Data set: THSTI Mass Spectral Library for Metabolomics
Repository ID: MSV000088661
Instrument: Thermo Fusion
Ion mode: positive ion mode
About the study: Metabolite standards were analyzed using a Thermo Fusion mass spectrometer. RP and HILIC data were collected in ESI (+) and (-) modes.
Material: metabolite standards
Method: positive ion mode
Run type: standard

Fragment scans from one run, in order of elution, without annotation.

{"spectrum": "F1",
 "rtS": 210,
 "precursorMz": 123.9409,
 "peakList": [[107.962, 33], [83.060, 100], [80.049, 71]]}

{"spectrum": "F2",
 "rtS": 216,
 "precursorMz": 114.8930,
 "peakList": [[97.068, 28], [96.081, 61], [79.054, 88], [72.081, 100], [69.070, 42]]}

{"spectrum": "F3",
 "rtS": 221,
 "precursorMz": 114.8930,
 "peakList": [[96.080, 55], [79.054, 100], [72.081, 74], [69.070, 31]]}

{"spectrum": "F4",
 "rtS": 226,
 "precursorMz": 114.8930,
 "peakList": [[96.081, 32], [79.054, 70], [74.096, 46], [72.081, 100], [69.070, 40]]}

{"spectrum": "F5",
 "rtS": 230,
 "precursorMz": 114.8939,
 "peakList": [[114.893, 36], [96.081, 71], [79.054, 100], [72.081, 98], [69.070, 55]]}

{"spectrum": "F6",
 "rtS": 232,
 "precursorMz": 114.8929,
 "peakList": [[96.081, 50], [95.038, 30], [79.054, 96], [74.096, 35], [72.081, 100], [69.070, 56]]}

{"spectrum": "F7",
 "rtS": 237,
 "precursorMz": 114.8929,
 "peakList": [[98.987, 25], [96.081, 63], [79.054, 100], [72.081, 67]]}

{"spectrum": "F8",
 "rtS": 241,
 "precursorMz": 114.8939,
 "peakList": [[96.081, 49], [79.054, 100], [72.081, 77], [69.070, 43]]}

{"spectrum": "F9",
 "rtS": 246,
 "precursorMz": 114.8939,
 "peakList": [[97.065, 29], [96.081, 65], [79.054, 100], [73.953, 30], [72.081, 60], [70.096, 25], [69.004, 28]]}

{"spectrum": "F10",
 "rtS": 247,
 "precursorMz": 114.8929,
 "peakList": [[97.065, 34], [96.081, 86], [79.054, 100], [74.060, 37], [72.081, 89], [69.070, 50]]}

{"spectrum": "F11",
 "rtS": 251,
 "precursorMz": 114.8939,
 "peakList": [[114.893, 59], [96.081, 46], [79.054, 100], [72.081, 59], [70.065, 30], [69.070, 77]]}

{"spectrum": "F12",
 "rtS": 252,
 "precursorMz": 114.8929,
 "peakList": [[96.081, 36], [79.054, 100], [72.081, 85], [69.070, 42]]}

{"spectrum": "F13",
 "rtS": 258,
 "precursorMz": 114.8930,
 "peakList": [[96.081, 72], [79.054, 100], [72.081, 81]]}

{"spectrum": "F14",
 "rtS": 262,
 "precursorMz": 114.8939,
 "peakList": [[113.085, 34], [105.047, 35], [97.035, 36], [96.081, 89], [94.881, 35], [79.054, 100], [72.081, 56], [69.070, 39], [61.949, 40]]}

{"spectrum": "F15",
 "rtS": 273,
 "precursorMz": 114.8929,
 "peakList": [[96.081, 84], [79.054, 100], [72.081, 53], [69.070, 39], [61.965, 28]]}

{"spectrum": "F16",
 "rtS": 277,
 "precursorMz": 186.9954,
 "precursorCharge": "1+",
 "peakList": [[112.896, 8], [104.992, 100], [88.022, 6], [80.000, 6], [79.879, 5], [74.031, 5], [69.951, 5]]}

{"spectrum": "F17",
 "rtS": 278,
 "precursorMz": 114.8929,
 "peakList": [[96.081, 51], [95.112, 30], [87.035, 29], [79.054, 100], [74.060, 26], [72.081, 76], [69.070, 53]]}

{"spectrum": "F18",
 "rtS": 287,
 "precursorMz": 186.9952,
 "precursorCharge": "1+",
 "peakList": [[141.995, 6], [130.159, 10], [107.008, 6], [105.049, 6], [104.992, 100], [69.021, 5], [55.043, 5], [51.014, 5]]}

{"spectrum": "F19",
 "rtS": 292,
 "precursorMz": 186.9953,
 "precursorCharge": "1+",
 "peakList": [[140.142, 5], [136.122, 5], [104.992, 100], [71.059, 4], [63.021, 4]]}

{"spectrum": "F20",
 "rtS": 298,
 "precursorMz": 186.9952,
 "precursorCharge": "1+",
 "peakList": [[126.151, 4], [104.992, 100]]}

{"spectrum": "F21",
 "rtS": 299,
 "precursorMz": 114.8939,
 "peakList": [[110.101, 34], [110.096, 31], [109.144, 29], [96.081, 100], [79.054, 79], [72.081, 59], [57.974, 28], [54.994, 29], [53.904, 35], [51.000, 31]]}

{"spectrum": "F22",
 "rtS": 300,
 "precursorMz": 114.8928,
 "peakList": [[97.065, 37], [96.081, 84], [87.959, 35], [86.037, 30], [79.054, 100], [72.081, 65]]}

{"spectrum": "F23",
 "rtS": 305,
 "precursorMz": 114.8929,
 "peakList": [[96.081, 91], [79.054, 75], [72.081, 100], [70.065, 35]]}

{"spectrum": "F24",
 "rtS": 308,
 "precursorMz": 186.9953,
 "peakList": [[146.119, 6], [115.862, 5], [104.992, 100], [88.021, 6], [55.074, 5]]}

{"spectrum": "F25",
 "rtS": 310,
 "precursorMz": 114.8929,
 "peakList": [[114.893, 45], [102.970, 29], [96.081, 61], [93.018, 31], [79.054, 100], [74.060, 34], [72.081, 60], [69.070, 29]]}

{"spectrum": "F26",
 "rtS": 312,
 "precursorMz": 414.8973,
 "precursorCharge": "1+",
 "peakList": [[234.917, 17], [218.943, 28], [176.875, 5], [136.940, 100]]}

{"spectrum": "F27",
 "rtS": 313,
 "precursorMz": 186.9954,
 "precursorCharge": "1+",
 "peakList": [[112.896, 8], [104.992, 100], [50.954, 5]]}

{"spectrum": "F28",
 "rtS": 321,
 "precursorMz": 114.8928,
 "peakList": [[96.081, 100], [83.972, 25], [79.054, 94], [72.081, 78], [54.968, 29]]}

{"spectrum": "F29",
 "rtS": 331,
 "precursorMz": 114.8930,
 "peakList": [[96.081, 67], [79.054, 75], [72.081, 100], [69.070, 41]]}

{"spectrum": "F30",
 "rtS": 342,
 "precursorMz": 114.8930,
 "peakList": [[96.081, 72], [79.054, 52], [72.081, 100]]}

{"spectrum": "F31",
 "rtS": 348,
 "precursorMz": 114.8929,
 "peakList": [[96.081, 61], [79.054, 75], [72.081, 100], [58.031, 29]]}

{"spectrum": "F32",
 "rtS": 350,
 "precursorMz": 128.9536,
 "peakList": [[128.953, 100], [124.779, 6], [121.660, 8], [115.290, 5], [90.538, 5], [87.055, 14], [82.158, 5], [81.749, 6], [66.206, 6], [64.824, 6], [62.982, 12], [55.155, 6]]}

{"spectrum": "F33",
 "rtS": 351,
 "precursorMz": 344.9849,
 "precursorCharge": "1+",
 "peakList": [[262.981, 54], [144.927, 8], [128.953, 4], [104.992, 100], [98.919, 5]]}

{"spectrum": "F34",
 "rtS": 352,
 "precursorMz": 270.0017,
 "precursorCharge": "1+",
 "peakList": [[187.998, 6], [105.996, 39], [104.992, 100]]}

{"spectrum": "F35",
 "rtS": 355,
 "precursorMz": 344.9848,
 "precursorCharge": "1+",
 "peakList": [[262.981, 59], [182.011, 6], [144.927, 27], [112.896, 19], [104.992, 100], [71.085, 6], [65.028, 6], [63.024, 6], [58.969, 6]]}

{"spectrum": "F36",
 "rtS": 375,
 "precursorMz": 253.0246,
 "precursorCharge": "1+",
 "peakList": [[171.021, 11], [120.966, 10], [112.980, 4], [104.992, 100], [97.006, 10], [81.032, 6], [80.031, 6]]}

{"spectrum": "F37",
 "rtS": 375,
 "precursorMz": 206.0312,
 "peakList": [[183.015, 6], [165.051, 13], [165.005, 7], [160.045, 15], [155.851, 5], [142.035, 100], [137.029, 11], [124.024, 13], [119.019, 95], [116.986, 6], [115.925, 4], [101.008, 47], [98.975, 13], [82.998, 10], [75.080, 4]]}

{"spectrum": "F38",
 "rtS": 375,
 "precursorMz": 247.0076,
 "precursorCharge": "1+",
 "peakList": [[206.031, 12], [201.025, 13], [183.015, 100], [173.128, 5], [165.004, 51], [139.074, 6], [134.996, 5], [116.986, 16], [112.979, 10], [98.975, 55], [73.045, 5]]}

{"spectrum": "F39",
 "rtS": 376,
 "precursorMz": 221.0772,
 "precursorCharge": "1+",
 "peakList": [[179.217, 4], [155.048, 8], [144.064, 4], [139.074, 38], [114.071, 6], [91.055, 8], [90.037, 12], [89.018, 25], [73.045, 100]]}

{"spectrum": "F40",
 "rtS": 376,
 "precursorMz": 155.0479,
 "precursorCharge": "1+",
 "peakList": [[114.091, 13], [114.071, 6], [91.055, 12], [73.045, 100]]}
